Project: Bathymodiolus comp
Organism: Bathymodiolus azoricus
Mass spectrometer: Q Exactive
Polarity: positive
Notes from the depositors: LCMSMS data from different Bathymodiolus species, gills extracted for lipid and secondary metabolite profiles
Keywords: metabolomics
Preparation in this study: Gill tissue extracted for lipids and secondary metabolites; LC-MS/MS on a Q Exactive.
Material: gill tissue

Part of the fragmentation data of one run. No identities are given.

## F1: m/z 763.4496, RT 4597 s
-----
mass:763.4441; i:28
mass:689.4113; i:5
mass:623.4984; i:3
mass:509.2221; i:7
mass:487.2471; i:8
mass:436.1899; i:1
mass:435.1883; i:23
mass:299.1949; i:6
mass:297.1805; i:1
mass:271.0937; i:4
mass:257.0787; i:1
mass:226.9728; i:1
mass:226.9515; i:25
mass:218.9193; i:13
mass:216.9846; i:10
mass:216.9222; i:7
mass:199.9768; i:4
mass:198.9741; i:100
mass:176.9918; i:5
mass:164.0085; i:5
mass:158.9642; i:11
mass:146.9818; i:2
mass:120.9662; i:4
mass:97.1011; i:1
mass:90.9771; i:17
mass:82.9454; i:3
mass:80.9482; i:5
mass:57.0704; i:1
-----

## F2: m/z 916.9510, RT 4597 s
-----
mass:910.3455; i:7
mass:513.8535; i:7
mass:512.8515; i:10
mass:498.8365; i:8
mass:484.8225; i:10
mass:470.8004; i:24
mass:468.8246; i:9
mass:456.7875; i:10
mass:454.8080; i:11
mass:440.7927; i:12
mass:413.8969; i:10
mass:409.9016; i:82
mass:396.8920; i:7
mass:395.8859; i:97
mass:381.8698; i:47
mass:352.8943; i:7
mass:351.8582; i:19
mass:337.8446; i:23
mass:319.8349; i:12
mass:226.9512; i:100
mass:216.9225; i:52
mass:198.9742; i:8
mass:198.9569; i:9
mass:158.9639; i:63
mass:146.9815; i:18
mass:90.9770; i:90
mass:82.9454; i:8
mass:80.9484; i:27
-----

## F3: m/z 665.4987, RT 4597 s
-----
mass:562.6926; i:3
mass:559.4884; i:12
mass:558.4855; i:83
mass:549.6741; i:2
mass:548.6743; i:6
mass:541.4799; i:8
mass:540.4749; i:60
mass:530.6636; i:3
mass:500.4811; i:3
mass:226.9516; i:11
mass:218.9194; i:3
mass:216.9222; i:6
mass:198.9562; i:8
mass:158.9638; i:6
mass:148.0132; i:100
mass:130.0028; i:21
mass:101.9719; i:2
mass:90.9770; i:12
mass:80.9480; i:4
mass:66.9032; i:1
mass:66.8992; i:4
mass:62.9824; i:3
-----

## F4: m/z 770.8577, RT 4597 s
-----
mass:572.8210; i:16
mass:564.7806; i:6
mass:558.8069; i:10
mass:542.7776; i:5
mass:540.7926; i:3
mass:516.7640; i:10
mass:510.7849; i:7
mass:498.7497; i:15
mass:497.7686; i:8
mass:496.7695; i:76
mass:495.7724; i:7
mass:494.7805; i:4
mass:483.7542; i:7
mass:482.7535; i:100
mass:481.7602; i:13
mass:480.7580; i:6
mass:468.7374; i:36
mass:467.7405; i:5
mass:466.7384; i:3
mass:464.7444; i:5
mass:454.7217; i:11
mass:307.1352; i:6
mass:226.9514; i:91
mass:216.9223; i:16
mass:184.0731; i:11
mass:158.9641; i:28
mass:90.9771; i:22
mass:80.9485; i:10
-----

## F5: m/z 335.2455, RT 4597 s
-----
mass:324.9009; i:8
mass:320.9052; i:6
mass:309.8148; i:9
mass:308.8085; i:19
mass:303.1408; i:43
mass:285.8160; i:7
mass:275.1964; i:8
mass:274.1930; i:100
mass:268.9041; i:7
mass:254.8882; i:12
mass:253.8806; i:12
mass:250.8930; i:14
mass:238.2163; i:80
mass:236.8782; i:12
mass:226.8942; i:7
mass:225.8858; i:6
mass:220.8840; i:8
mass:219.8745; i:29
mass:208.8842; i:9
mass:201.8644; i:14
mass:144.9586; i:6
mass:130.9693; i:7
mass:116.9642; i:7
mass:103.9566; i:7
mass:90.9771; i:21
mass:82.9456; i:6
mass:80.9483; i:23
mass:62.9824; i:34
-----

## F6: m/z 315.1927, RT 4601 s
-----
mass:308.8081; i:5
mass:270.2706; i:6
mass:270.2425; i:9
mass:269.2667; i:45
mass:268.2647; i:5
mass:255.2523; i:2
mass:255.2139; i:10
mass:255.1572; i:6
mass:254.2480; i:55
mass:254.2118; i:100
mass:240.2319; i:6
mass:197.9202; i:5
mass:163.0060; i:6
mass:144.9950; i:6
mass:116.9642; i:6
mass:102.9485; i:9
mass:84.0813; i:6
mass:80.9484; i:2
mass:70.0657; i:5
mass:62.9824; i:7
-----

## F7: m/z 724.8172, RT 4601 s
-----
mass:590.7271; i:27
mass:578.6879; i:19
mass:576.7073; i:44
mass:562.6910; i:38
mass:560.6934; i:13
mass:556.7181; i:26
mass:549.8154; i:20
mass:548.6737; i:14
mass:544.7900; i:20
mass:542.6993; i:14
mass:519.7639; i:17
mass:518.7907; i:17
mass:505.7493; i:18
mass:504.7796; i:24
mass:502.7427; i:16
mass:484.7344; i:19
mass:482.7530; i:96
mass:468.7372; i:100
mass:456.7017; i:13
mass:454.7232; i:52
mass:440.7076; i:17
mass:226.9517; i:35
mass:218.9199; i:15
mass:216.9226; i:26
mass:198.9563; i:14
mass:158.9641; i:26
mass:90.9771; i:49
mass:80.9484; i:19
-----

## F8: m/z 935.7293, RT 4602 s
-----
mass:935.7338; i:100
mass:799.5397; i:5
mass:732.4554; i:5
mass:687.4778; i:6
mass:681.5066; i:33
mass:653.4733; i:4
mass:625.4340; i:5
mass:592.8032; i:5
mass:592.3073; i:4
mass:591.8028; i:4
mass:591.3157; i:4
mass:507.2987; i:7
mass:506.7966; i:21
mass:506.3003; i:26
mass:505.7992; i:34
mass:505.3035; i:23
mass:504.8008; i:8
mass:366.7570; i:4
mass:361.2354; i:8
mass:335.2186; i:7
mass:333.2038; i:27
mass:226.9514; i:47
mass:218.9204; i:7
mass:216.9225; i:34
mass:158.9644; i:36
mass:90.9771; i:57
mass:83.0859; i:4
mass:80.9486; i:8
-----

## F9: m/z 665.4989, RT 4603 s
-----
mass:562.6919; i:2
mass:559.4890; i:11
mass:558.4852; i:83
mass:549.6705; i:1
mass:548.6759; i:7
mass:541.4786; i:9
mass:540.4751; i:60
mass:530.6636; i:3
mass:500.4845; i:1
mass:226.9513; i:9
mass:216.9236; i:5
mass:198.9565; i:10
mass:158.9641; i:8
mass:148.0133; i:100
mass:130.0028; i:21
mass:101.9717; i:2
mass:90.9769; i:12
mass:80.9484; i:4
mass:62.9823; i:3
-----

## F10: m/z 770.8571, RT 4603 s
-----
mass:572.8212; i:15
mass:564.7811; i:3
mass:558.8043; i:8
mass:544.7868; i:2
mass:542.7820; i:3
mass:530.7746; i:6
mass:516.7582; i:10
mass:510.7834; i:7
mass:498.7491; i:12
mass:497.7686; i:9
mass:496.7691; i:76
mass:495.7750; i:10
mass:494.7741; i:3
mass:484.7339; i:3
mass:483.7542; i:9
mass:482.7539; i:100
mass:481.7579; i:10
mass:480.7569; i:8
mass:468.7376; i:43
mass:467.7441; i:4
mass:454.7238; i:9
mass:307.1355; i:5
mass:226.9515; i:84
mass:216.9230; i:17
mass:184.0727; i:11
mass:158.9641; i:28
mass:90.9771; i:27
mass:80.9483; i:10
-----

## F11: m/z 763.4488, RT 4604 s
-----
mass:763.4424; i:26
mass:623.5033; i:1
mass:622.4870; i:1
mass:509.2253; i:5
mass:487.2418; i:9
mass:436.1922; i:1
mass:435.1886; i:18
mass:299.1972; i:6
mass:226.9514; i:27
mass:218.9198; i:14
mass:216.9852; i:9
mass:216.9226; i:6
mass:199.9783; i:3
mass:198.9742; i:100
mass:176.9924; i:3
mass:164.0084; i:5
mass:158.9642; i:9
mass:146.9822; i:1
mass:120.9664; i:4
mass:90.9771; i:14
mass:86.0972; i:1
mass:82.9454; i:3
mass:80.9482; i:5
-----

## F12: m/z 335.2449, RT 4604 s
-----
mass:324.8995; i:7
mass:320.9053; i:5
mass:309.8120; i:7
mass:308.8082; i:12
mass:303.1409; i:33
mass:281.8206; i:4
mass:275.1954; i:7
mass:274.1932; i:100
mass:254.8890; i:8
mass:253.8801; i:9
mass:250.8934; i:7
mass:239.2199; i:6
mass:238.2165; i:66
mass:236.8790; i:7
mass:226.8940; i:6
mass:225.8860; i:6
mass:219.8752; i:23
mass:208.8831; i:5
mass:201.8644; i:9
mass:163.0055; i:6
mass:132.9591; i:6
mass:130.9692; i:5
mass:102.9483; i:6
mass:90.9771; i:19
mass:85.9458; i:5
mass:82.9455; i:6
mass:80.9484; i:16
mass:62.9825; i:22
-----

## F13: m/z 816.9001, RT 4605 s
-----
mass:510.7867; i:9
mass:496.7695; i:45
mass:495.8865; i:70
mass:482.7545; i:11
mass:481.8724; i:23
mass:448.8226; i:10
mass:437.8467; i:9
mass:434.8049; i:12
mass:432.8237; i:11
mass:428.8353; i:9
mass:423.8320; i:29
mass:420.7881; i:9
mass:418.8100; i:10
mass:414.8166; i:33
mass:406.7745; i:9
mass:405.8177; i:8
mass:404.7964; i:8
mass:400.7994; i:28
mass:388.7961; i:8
mass:386.7855; i:27
mass:226.9512; i:76
mass:216.9230; i:28
mass:198.9740; i:8
mass:198.9575; i:9
mass:158.9637; i:42
mass:90.9771; i:100
mass:82.9454; i:11
mass:80.9481; i:24
-----

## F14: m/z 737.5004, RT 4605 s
-----
mass:737.5025; i:100
mass:627.8517; i:2
mass:596.4792; i:2
mass:595.4684; i:2
mass:574.7175; i:1
mass:362.9273; i:1
mass:265.8771; i:1
mass:226.9516; i:13
mass:216.9236; i:6
mass:208.8915; i:1
mass:198.9739; i:10
mass:164.0088; i:4
mass:158.9640; i:10
mass:128.9544; i:1
mass:120.9667; i:5
mass:90.9770; i:17
mass:82.9454; i:1
mass:80.9484; i:6
mass:62.9826; i:2
-----

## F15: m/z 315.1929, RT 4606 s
-----
mass:270.2701; i:4
mass:270.2427; i:7
mass:269.2666; i:41
mass:268.2642; i:5
mass:255.2510; i:3
mass:255.2140; i:8
mass:255.1572; i:5
mass:254.2479; i:48
mass:254.2116; i:100
mass:240.2334; i:6
mass:218.1907; i:2
mass:215.0892; i:4
mass:163.0055; i:6
mass:144.9954; i:3
mass:116.9642; i:4
mass:102.9485; i:6
mass:84.0812; i:5
mass:80.9483; i:5
mass:70.0657; i:4
mass:66.9675; i:5
mass:62.9825; i:7
-----

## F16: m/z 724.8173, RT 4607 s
-----
mass:590.7250; i:25
mass:578.6840; i:11
mass:576.7075; i:38
mass:562.6898; i:31
mass:560.6931; i:12
mass:556.7155; i:25
mass:549.8114; i:14
mass:548.6747; i:14
mass:544.7909; i:18
mass:542.6976; i:11
mass:526.7046; i:16
mass:519.7662; i:16
mass:518.7880; i:14
mass:505.7539; i:17
mass:504.7785; i:26
mass:502.7433; i:16
mass:490.7607; i:11
mass:484.7324; i:17
mass:482.7536; i:87
mass:468.7383; i:100
mass:454.7227; i:51
mass:440.7072; i:15
mass:226.9515; i:39
mass:216.9222; i:17
mass:198.9568; i:20
mass:158.9642; i:27
mass:90.9770; i:43
mass:80.9483; i:13
-----

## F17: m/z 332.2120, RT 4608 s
-----
mass:332.2121; i:100
mass:322.9019; i:2
mass:271.2724; i:3
mass:270.2696; i:32
mass:269.2666; i:9
mass:268.2630; i:4
mass:98.9845; i:2
-----

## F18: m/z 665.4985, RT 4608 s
-----
mass:562.6885; i:3
mass:559.4886; i:11
mass:558.4852; i:74
mass:549.6743; i:1
mass:548.6764; i:6
mass:541.4789; i:8
mass:540.4754; i:59
mass:530.6652; i:3
mass:500.4816; i:3
mass:226.9512; i:11
mass:218.9208; i:2
mass:216.9228; i:5
mass:198.9566; i:11
mass:158.9638; i:7
mass:148.0133; i:100
mass:130.0029; i:20
mass:101.9717; i:3
mass:90.9772; i:12
mass:80.9484; i:4
mass:66.9334; i:6
mass:62.9823; i:3
-----

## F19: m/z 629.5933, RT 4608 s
-----
mass:619.0081; i:3
mass:400.7735; i:3
mass:329.3165; i:23
mass:328.0001; i:3
mass:316.7347; i:3
mass:301.2844; i:34
mass:301.1395; i:20
mass:296.2730; i:3
mass:290.2439; i:3
mass:269.2666; i:6
mass:268.2634; i:100
mass:241.2353; i:3
mass:240.9668; i:3
mass:240.2321; i:99
mass:230.9381; i:4
mass:226.9515; i:43
mass:218.9198; i:5
mass:216.9226; i:21
mass:209.1507; i:4
mass:158.9639; i:29
mass:128.9529; i:3
mass:121.8465; i:3
mass:90.9771; i:53
mass:82.9454; i:6
mass:80.9484; i:25
mass:62.9826; i:4
mass:59.0498; i:2
-----

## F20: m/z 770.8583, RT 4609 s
-----
mass:578.7955; i:3
mass:572.8219; i:19
mass:558.8087; i:10
mass:540.7927; i:5
mass:530.7736; i:7
mass:516.7592; i:14
mass:513.7683; i:3
mass:510.7888; i:5
mass:502.7437; i:3
mass:498.7504; i:13
mass:497.7682; i:8
mass:496.7694; i:71
mass:495.7721; i:10
mass:494.7707; i:6
mass:484.7402; i:6
mass:483.7549; i:10
mass:482.7540; i:96
mass:481.7597; i:11
mass:480.7576; i:10
mass:468.7382; i:37
mass:454.7235; i:10
mass:226.9516; i:100
mass:216.9225; i:15
mass:184.0734; i:16
mass:158.9640; i:26
mass:90.9771; i:31
mass:80.9483; i:8
mass:66.9557; i:10
-----

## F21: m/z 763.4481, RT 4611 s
-----
mass:763.4429; i:25
mass:623.5010; i:4
mass:621.4898; i:1
mass:509.2258; i:5
mass:487.2429; i:8
mass:435.1877; i:16
mass:354.8969; i:1
mass:299.1961; i:6
mass:226.9514; i:27
mass:218.9197; i:14
mass:216.9841; i:7
mass:216.9228; i:7
mass:199.9783; i:2
mass:198.9742; i:100
mass:176.9927; i:5
mass:164.0085; i:5
mass:158.9639; i:10
mass:146.9820; i:2
mass:120.9665; i:2
mass:95.0857; i:2
mass:90.9770; i:19
mass:86.0967; i:1
mass:82.9454; i:1
mass:80.9484; i:4
mass:69.0706; i:1
mass:62.9825; i:2
mass:57.0707; i:1
-----

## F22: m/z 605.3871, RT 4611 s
-----
mass:605.3873; i:100
mass:491.1895; i:1
mass:402.7608; i:1
mass:344.3394; i:1
mass:343.0665; i:1
mass:226.9510; i:2
mass:218.9184; i:1
mass:216.9228; i:12
mass:206.8939; i:2
mass:198.9562; i:1
mass:158.9638; i:3
mass:128.9534; i:1
mass:90.9770; i:7
mass:80.9484; i:7
-----

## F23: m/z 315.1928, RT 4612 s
-----
mass:270.2711; i:5
mass:270.2426; i:11
mass:269.2668; i:41
mass:268.2631; i:5
mass:255.2517; i:4
mass:255.2150; i:7
mass:255.1567; i:5
mass:254.2479; i:49
mass:254.2119; i:100
mass:240.2322; i:5
mass:215.0884; i:3
mass:197.9197; i:3
mass:163.0059; i:7
mass:144.9950; i:5
mass:116.9642; i:5
mass:102.9484; i:6
mass:84.0813; i:6
mass:80.9482; i:2
mass:70.0656; i:4
mass:66.9697; i:7
mass:62.9824; i:8
-----

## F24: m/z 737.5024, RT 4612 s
-----
mass:737.5031; i:100
mass:596.4800; i:1
mass:532.2262; i:1
mass:496.7289; i:1
mass:494.7414; i:1
mass:415.2231; i:1
mass:382.9163; i:1
mass:339.1584; i:1
mass:226.9511; i:8
mass:218.9210; i:1
mass:216.9235; i:5
mass:216.0046; i:1
mass:198.9737; i:8
mass:198.9576; i:2
mass:174.9689; i:1
mass:164.0086; i:4
mass:158.9640; i:8
mass:129.8974; i:1
mass:120.9666; i:4
mass:94.0101; i:1
mass:90.9771; i:16
mass:80.9484; i:5
mass:62.9825; i:1
mass:57.0705; i:1
-----

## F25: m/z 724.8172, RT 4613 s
-----
mass:592.7038; i:14
mass:590.7224; i:28
mass:576.7085; i:32
mass:562.6916; i:31
mass:560.6844; i:13
mass:556.7159; i:26
mass:549.8099; i:12
mass:548.6733; i:22
mass:544.7886; i:21
mass:542.7018; i:13
mass:519.7675; i:14
mass:518.7942; i:23
mass:505.7441; i:19
mass:504.7795; i:30
mass:502.7438; i:18
mass:490.7602; i:14
mass:484.7340; i:15
mass:482.7540; i:100
mass:468.7380; i:96
mass:456.7027; i:12
mass:454.7235; i:52
mass:440.7054; i:20
mass:226.9517; i:34
mass:216.9230; i:13
mass:198.9567; i:14
mass:158.9641; i:26
mass:90.9771; i:46
mass:80.9483; i:15
-----

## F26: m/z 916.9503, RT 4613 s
-----
mass:687.4806; i:8
mass:512.8530; i:19
mass:498.8371; i:26
mass:484.8185; i:10
mass:470.8035; i:8
mass:456.7896; i:10
mass:454.8065; i:11
mass:440.7930; i:9
mass:427.9119; i:7
mass:413.8936; i:8
mass:409.9017; i:85
mass:395.8864; i:97
mass:381.8716; i:36
mass:367.8555; i:8
mass:363.8599; i:9
mass:351.8605; i:24
mass:337.8453; i:24
mass:323.8291; i:7
mass:319.8342; i:30
mass:226.9511; i:100
mass:218.9197; i:7
mass:216.9227; i:42
mass:198.9743; i:9
mass:198.9570; i:7
mass:158.9642; i:60
mass:146.9820; i:10
mass:90.9771; i:94
mass:80.9485; i:22
-----

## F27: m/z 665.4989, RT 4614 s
-----
mass:562.6891; i:4
mass:559.4880; i:15
mass:558.4854; i:81
mass:549.6733; i:2
mass:548.6761; i:8
mass:541.4791; i:10
mass:540.4752; i:61
mass:530.6665; i:3
mass:500.4832; i:4
mass:226.9515; i:12
mass:218.9203; i:1
mass:216.9222; i:7
mass:198.9566; i:10
mass:158.9642; i:7
mass:148.0134; i:100
mass:130.0029; i:21
mass:101.9717; i:1
mass:90.9771; i:12
mass:82.9453; i:1
mass:80.9484; i:4
mass:66.9349; i:2
mass:66.9313; i:2
mass:62.9825; i:3
-----

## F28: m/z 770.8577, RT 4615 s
-----
mass:572.8207; i:16
mass:564.7778; i:7
mass:558.8094; i:10
mass:530.7755; i:5
mass:516.7624; i:12
mass:510.7833; i:7
mass:502.7433; i:5
mass:498.7497; i:16
mass:497.7669; i:6
mass:496.7701; i:82
mass:495.7727; i:8
mass:494.7745; i:6
mass:484.7411; i:6
mass:483.7545; i:11
mass:482.7540; i:100
mass:481.7574; i:8
mass:480.7579; i:7
mass:468.7387; i:41
mass:467.7442; i:5
mass:454.7261; i:11
mass:440.7079; i:5
mass:362.9272; i:5
mass:226.9515; i:96
mass:216.9231; i:18
mass:184.0735; i:10
mass:158.9642; i:32
mass:90.9770; i:32
mass:80.9483; i:7
-----

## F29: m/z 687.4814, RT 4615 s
-----
mass:687.4814; i:100
mass:590.5965; i:1
mass:540.4111; i:1
mass:439.7060; i:1
mass:433.2488; i:1
mass:378.8150; i:1
mass:226.9513; i:14
mass:218.9202; i:9
mass:216.9236; i:8
mass:169.9952; i:25
mass:158.9639; i:14
mass:151.9852; i:5
mass:90.9771; i:20
mass:82.9457; i:4
mass:80.9485; i:8
mass:62.9826; i:2
-----

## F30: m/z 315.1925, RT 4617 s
-----
mass:308.8094; i:3
mass:270.2707; i:7
mass:270.2428; i:10
mass:269.2668; i:39
mass:268.2640; i:5
mass:255.2509; i:4
mass:255.2152; i:9
mass:255.1561; i:5
mass:254.2482; i:52
mass:254.2119; i:100
mass:240.2312; i:5
mass:218.1911; i:3
mass:215.0892; i:3
mass:197.9207; i:3
mass:163.0054; i:6
mass:144.9956; i:3
mass:116.9640; i:3
mass:102.9486; i:6
mass:84.0813; i:5
mass:80.9484; i:3
mass:70.0658; i:4
mass:66.9708; i:4
mass:62.9824; i:8
-----
